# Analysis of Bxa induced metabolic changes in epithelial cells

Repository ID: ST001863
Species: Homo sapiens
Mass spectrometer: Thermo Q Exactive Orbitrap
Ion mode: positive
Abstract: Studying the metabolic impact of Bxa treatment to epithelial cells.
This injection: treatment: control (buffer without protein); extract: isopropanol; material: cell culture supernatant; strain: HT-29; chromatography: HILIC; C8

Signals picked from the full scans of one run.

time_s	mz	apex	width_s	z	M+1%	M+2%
361	457.090	3.8e5	4	1	15	39
361	367.239	3.5e5	4	1	23	3
361	260.010	2.2e5	5	-	-	-
361	198.087	1.4e7	6	1	9	1
361	180.077	3.2e5	3	1	9	-
362	303.034	2.9e5	4	1	10	-
362	130.159	9.8e5	3	-	-	-
362	146.980	6.2e5	7	-	-	-
364	289.293	2.0e6	5	1	8	-
365	130.159	5.7e6	3	1	0	-
365	365.106	9.0e5	9	1	12	2
365	353.223	5.2e5	4	1	23	3
365	131.162	4.8e5	5	1	4	-
366	130.159	5.4e6	4	1	0	-
368	112.051	8.9e5	4	1	4	-
368	250.080	2.5e5	4	1	8	-
368	112.051	9.4e5	2	1	4	-
368	455.189	6.6e5	3	1	19	2
371	291.116	6.9e5	3	1	15	4
371	355.113	2.3e5	22	1	17	-
372	126.022	3.3e5	4	1	2	4
373	353.117	5.2e6	23	1	18	-
373	144.982	1.7e6	3	-	-	-
373	375.099	4.6e5	21	1	16	4
374	144.982	1.8e6	4	1	4	48
374	121.966	3.2e5	7	1	2	-
374	353.936	2.9e5	8	-	-	-
379	203.053	7.6e5	6	-	-	-
379	265.130	2.5e5	4	1	14	-
383	196.170	2.2e5	9	-	-	-
384	160.076	2.4e5	5	1	11	-
385	122.096	2.3e5	34	1	10	-
386	196.170	2.2e5	2	-	-	-
387	144.982	2.6e5	5	-	-	-
389	196.170	2.1e5	2	-	-	-
389	198.185	3.5e5	32	-	-	-
390	124.087	2.7e5	9	1	7	-
390	196.170	2.2e5	4	-	-	-
393	114.066	1.7e6	1	-	-	-
395	114.066	1.5e7	1	1	6	-
396	136.048	8.6e5	4	1	4	-
396	249.107	3.1e5	3	1	9	-
396	114.066	1.9e7	3	1	5	-
396	227.125	4.0e6	4	1	9	-
396	115.069	9.3e5	3	1	1	-
397	115.063	2.2e5	4	1	4	-
399	249.061	3.2e5	4	1	10	-
399	205.097	9.4e6	3	1	12	1
399	188.070	8.6e6	3	1	12	1
399	114.066	3.6e6	2	-	-	-
399	227.079	7.8e5	2	1	11	1
399	146.060	2.5e5	3	1	9	-
399	782.570	4.6e5	3	1	49	-
400	140.143	4.6e5	5	1	9	-
400	146.092	2.2e5	5	1	5	-
401	788.616	2.7e6	3	1	48	12
401	786.601	1.2e6	3	1	48	-
401	784.585	5.1e5	3	1	48	-
402	774.601	3.4e5	3	1	52	13
403	760.585	4.5e6	3	1	47	13
403	758.570	4.9e5	3	1	44	-
405	746.606	3.4e5	3	1	46	10
405	746.570	2.2e5	3	1	45	-
406	152.071	4.5e5	19	-	-	-
406	732.554	3.3e5	4	1	44	-
406	198.185	2.8e5	9	-	-	-
407	734.570	9.3e5	3	1	45	11
408	170.081	5.2e6	19	1	9	-
410	120.081	8.0e6	2	-	-	-
411	175.140	2.2e5	1	1	5	-
411	166.086	3.8e7	4	1	10	-
411	210.050	1.5e6	5	1	8	-
411	103.054	1.0e6	3	1	6	-
411	397.112	7.6e5	4	1	17	2
411	584.172	5.6e5	3	1	28	5
411	188.068	5.5e5	3	1	9	-
411	149.060	4.9e5	3	1	8	-
411	131.049	3.9e5	4	1	11	-
412	120.081	1.6e7	3	1	0	-
412	121.084	1.5e6	4	1	0	-
412	128.131	6.5e5	2	1	7	-
412	173.130	2.6e5	2	-	-	-
412	174.136	2.7e6	4	1	10	-
415	170.081	5.6e6	3	1	0	-
415	138.128	7.2e5	4	1	9	-
417	204.063	1.0e6	3	1	9	1
417	123.044	4.8e5	3	1	6	-
417	147.044	3.7e5	4	1	7	-
417	182.081	1.0e7	4	1	10	1
417	165.055	2.6e6	4	1	9	-
417	226.045	9.0e5	6	1	9	-
417	119.049	2.8e5	3	1	8	-
417	136.076	1.5e6	5	1	9	-
418	170.081	5.9e6	2	-	-	-
418	429.101	3.8e5	6	1	19	-
419	267.145	5.5e5	4	1	13	-
420	170.081	7.8e6	5	1	9	1
420	152.071	7.0e5	10	1	1	-
421	288.290	4.5e5	11	1	18	1
422	132.102	6.0e5	1	-	-	-
